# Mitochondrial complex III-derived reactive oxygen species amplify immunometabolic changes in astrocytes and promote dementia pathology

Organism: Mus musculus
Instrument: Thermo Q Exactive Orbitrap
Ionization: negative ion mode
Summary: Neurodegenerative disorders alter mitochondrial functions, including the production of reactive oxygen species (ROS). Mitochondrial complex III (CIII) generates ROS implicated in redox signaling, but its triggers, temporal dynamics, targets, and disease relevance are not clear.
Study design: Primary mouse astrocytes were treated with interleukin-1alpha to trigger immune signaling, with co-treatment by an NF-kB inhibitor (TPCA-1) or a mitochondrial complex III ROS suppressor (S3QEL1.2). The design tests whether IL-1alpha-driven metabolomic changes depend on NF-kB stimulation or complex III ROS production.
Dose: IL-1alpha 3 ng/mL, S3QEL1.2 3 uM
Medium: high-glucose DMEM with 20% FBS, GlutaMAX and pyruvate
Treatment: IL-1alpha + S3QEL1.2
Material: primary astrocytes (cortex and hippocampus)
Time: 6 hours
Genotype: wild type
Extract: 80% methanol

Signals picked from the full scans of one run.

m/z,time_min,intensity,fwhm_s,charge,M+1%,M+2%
119.035,12.87,2.4e6,14,-,-,-
122.025,12.87,6.2e5,7,1,10,-
96.969,12.91,4.7e7,20,-,-,-
412.882,12.91,1.3e6,50,-,-,-
88.004,12.91,5.8e5,22,-,-,-
122.025,12.93,6.0e5,10,-,-,-
155.002,12.95,1.0e6,21,-,-,-
230.991,12.97,8.5e5,19,1,5,-
238.977,12.99,1.8e6,14,1,5,2
133.014,13.01,1.1e8,9,-,-,-
184.001,13.01,1.0e6,12,1,4,-
275.021,13.03,2.0e6,11,1,9,2
78.959,13.06,2.1e6,28,-,-,-
133.019,13.06,8.5e5,16,-,-,-
112.999,13.06,7.0e5,290,-,-,-
115.004,13.08,8.3e6,10,1,4,1
134.017,13.08,5.4e6,15,1,1,1
135.018,13.08,1.3e6,16,1,5,-
133.009,13.08,8.6e5,13,-,-,-
117.019,13.08,8.3e5,9,-,-,-
133.018,13.08,6.3e5,20,-,-,-
71.014,13.08,5.6e5,23,-,-,-
101.024,13.10,8.4e5,6,-,-,-
119.035,13.12,2.6e6,279,-,-,-
133.010,13.12,7.2e5,9,-,-,-
168.991,13.12,6.1e5,15,-,-,-
88.040,13.14,5.1e5,12,-,-,-
101.024,13.18,7.6e5,264,-,-,-
505.988,13.20,1.9e7,17,1,11,3
201.025,13.20,1.3e6,272,1,3,18
264.473,13.20,1.2e6,15,1,5,-
603.965,13.20,6.8e5,21,1,13,6
122.025,13.20,6.0e5,11,-,-,-
281.463,13.20,4.7e5,15,2,27,-
263.475,13.22,8.5e6,15,2,23,-
587.978,13.22,3.6e6,16,1,26,16
293.486,13.22,3.4e6,16,2,26,-
426.022,13.22,2.3e6,15,1,12,3
312.463,13.22,9.6e5,16,2,27,-
723.911,13.22,5.9e5,22,-,-,-
294.484,13.22,5.3e5,13,2,20,-
134.017,13.24,2.2e6,7,-,-,-
625.933,13.26,7.2e5,16,1,27,15
565.047,13.28,1.8e7,15,1,18,5
117.019,13.30,7.3e5,28,-,-,-
88.004,13.30,5.6e5,257,-,-,-
96.969,13.32,1.6e7,16,-,-,-
134.047,13.34,8.1e5,107,-,-,-
88.040,13.34,4.8e5,74,-,-,-
356.999,13.36,7.0e5,29,1,9,-
402.994,13.44,2.5e6,15,1,11,3
254.913,13.49,1.5e6,23,-,-,-
161.009,13.49,7.6e5,14,1,7,-
334.879,13.51,1.1e6,21,1,5,4
314.905,13.53,8.8e5,24,-,-,-
412.882,13.53,6.5e5,23,-,-,-
89.024,13.55,2.1e6,6,-,-,-
122.025,13.55,5.8e5,70,-,-,-
96.969,13.57,1.3e7,29,-,-,-
152.986,13.57,5.6e5,15,-,-,-
175.036,13.59,1.5e6,13,1,6,-
132.030,13.61,6.1e5,14,1,4,-
259.022,13.63,2.1e6,13,1,6,2
272.000,13.66,6.4e5,15,1,8,6
89.024,13.72,2.1e6,9,-,-,-
262.963,13.72,7.2e5,25,-,-,-
611.144,13.76,5.9e6,14,1,24,9
709.121,13.76,6.2e5,15,1,26,11
305.068,13.78,4.8e6,14,2,24,-
78.959,13.80,7.9e5,5,-,-,-
117.019,13.82,6.6e5,47,-,-,-
184.985,13.84,2.8e7,24,1,4,1
155.002,13.84,1.1e6,57,-,-,-
370.978,13.86,1.4e7,13,1,7,3
284.911,13.86,7.7e5,15,-,-,-
282.962,13.89,3.4e6,27,1,4,3
394.924,13.89,5.0e5,13,1,9,-
141.017,13.91,1.6e6,28,-,-,-
226.942,13.93,4.7e5,23,-,-,-
324.918,13.95,5.2e5,27,1,6,12
219.562,13.97,5.3e5,14,2,21,-
155.002,14.04,1.1e6,13,-,-,-
254.913,14.14,1.2e6,17,-,-,-
353.004,14.17,9.8e5,13,1,8,2
216.928,14.17,6.8e5,27,-,-,-
78.959,14.19,1.1e6,5,-,-,-
96.969,14.21,7.5e6,29,-,-,-
168.981,14.23,8.5e5,14,-,-,-
352.968,14.25,6.0e5,10,1,7,-
264.951,14.25,5.4e5,8,-,-,-
244.952,14.28,8.3e5,14,-,-,-
282.953,14.32,8.0e5,28,1,4,4
88.988,14.32,5.4e5,15,-,-,-
334.957,14.34,4.0e6,13,1,6,3
78.959,14.34,2.1e6,18,-,-,-
166.975,14.36,1.2e7,17,1,3,-
264.942,14.40,2.0e7,14,1,3,4
176.926,14.40,2.9e6,14,-,-,-
266.900,14.40,8.1e5,14,-,-,-
281.972,14.40,8.0e5,16,2,24,-
564.951,14.40,6.4e5,15,1,27,-
402.994,14.40,6.1e5,14,1,12,3
251.961,14.42,1.4e6,16,2,20,-
482.961,14.45,3.4e6,16,1,10,4
122.025,14.47,5.9e5,25,-,-,-
194.927,14.49,4.8e7,14,1,0,9
96.960,14.49,1.8e7,16,1,0,9
216.909,14.49,2.3e6,15,-,-,-
124.040,14.49,1.5e6,298,-,-,-
176.917,14.49,5.0e5,13,-,-,-
195.927,14.51,7.2e5,14,-,-,-
131.082,14.57,8.1e5,23,-,-,-
174.937,14.59,8.9e5,23,-,-,-
138.971,14.61,5.7e5,13,-,-,-
194.936,14.64,1.5e6,12,-,-,-
155.002,14.64,1.1e6,128,-,-,-
281.480,14.66,1.0e6,17,2,23,-
481.977,14.68,1.4e6,17,1,11,3
288.987,14.68,5.2e5,12,1,7,-
96.969,14.70,5.7e6,12,-,-,-
89.024,14.79,1.9e6,23,-,-,-
191.020,14.83,5.9e7,27,1,7,1
96.970,14.83,5.5e6,6,-,-,-
294.993,14.83,5.6e5,22,1,7,4
111.009,14.85,2.1e6,26,1,6,-
273.010,14.85,5.3e5,17,1,15,15
173.009,14.91,4.5e6,14,1,6,1
129.019,14.91,1.9e6,12,1,5,-
96.969,15.02,5.2e6,14,-,-,-
141.017,15.04,1.7e6,7,-,-,-
89.024,15.07,1.9e6,67,-,-,-
176.936,15.20,8.1e5,82,-,-,-
141.017,15.22,1.7e6,17,-,-,-
194.946,15.31,2.0e6,81,-,-,-
174.947,15.31,1.2e6,49,-,-,-
216.981,15.35,9.2e5,17,1,8,5
521.983,15.39,1.1e6,18,1,11,4
254.913,15.39,8.5e5,35,-,-,-
96.970,15.41,4.6e6,23,-,-,-
141.017,15.41,1.7e6,8,-,-,-
271.473,15.41,5.8e5,19,2,24,-
96.970,15.71,4.2e6,6,-,-,-
216.928,15.71,6.9e5,85,-,-,-
145.098,15.73,1.7e7,18,1,0,-
146.101,15.73,1.2e6,20,1,2,-
306.076,15.73,6.0e5,81,1,11,-
579.027,15.75,2.0e6,15,1,18,5
265.057,15.77,6.1e5,25,1,7,-
173.104,15.88,1.0e6,5,-,-,-
96.969,15.92,3.9e6,11,-,-,-
141.017,16.03,1.7e6,35,-,-,-
173.104,16.13,1.0e7,9,-,-,-
89.024,16.13,1.7e6,21,-,-,-
173.104,16.26,1.3e7,18,1,7,-
131.082,16.26,1.1e6,24,1,6,-
271.081,16.26,7.8e5,29,1,7,-
255.107,16.26,6.3e5,30,1,9,-
293.063,16.30,5.2e5,34,-,-,-
172.958,16.32,5.3e5,117,-,-,-
141.017,16.40,1.8e6,23,-,-,-
155.002,16.40,1.1e6,76,-,-,-
141.017,16.60,1.9e6,10,-,-,-
116.929,16.77,2.0e6,91,-,-,-
320.062,16.86,7.8e6,16,1,13,2
302.052,16.88,2.3e6,16,1,12,2
96.970,16.94,3.0e6,21,-,-,-
141.017,16.94,2.0e6,29,-,-,-
194.906,17.01,2.9e6,61,-,-,-
89.024,17.12,1.7e6,15,-,-,-
196.895,17.14,5.0e5,62,-,-,-
122.025,17.16,5.0e5,23,-,-,-
96.970,17.27,2.8e6,20,-,-,-
174.947,17.27,1.0e6,71,-,-,-
195.906,17.32,4.7e5,61,-,-,-
141.017,17.43,2.2e6,25,-,-,-
178.973,17.45,7.4e5,71,-,-,-
122.025,17.47,5.1e5,8,-,-,-
96.970,17.50,2.6e6,7,-,-,-
221.025,17.52,9.6e5,196,-,-,-
179.014,17.54,9.0e5,187,-,-,-
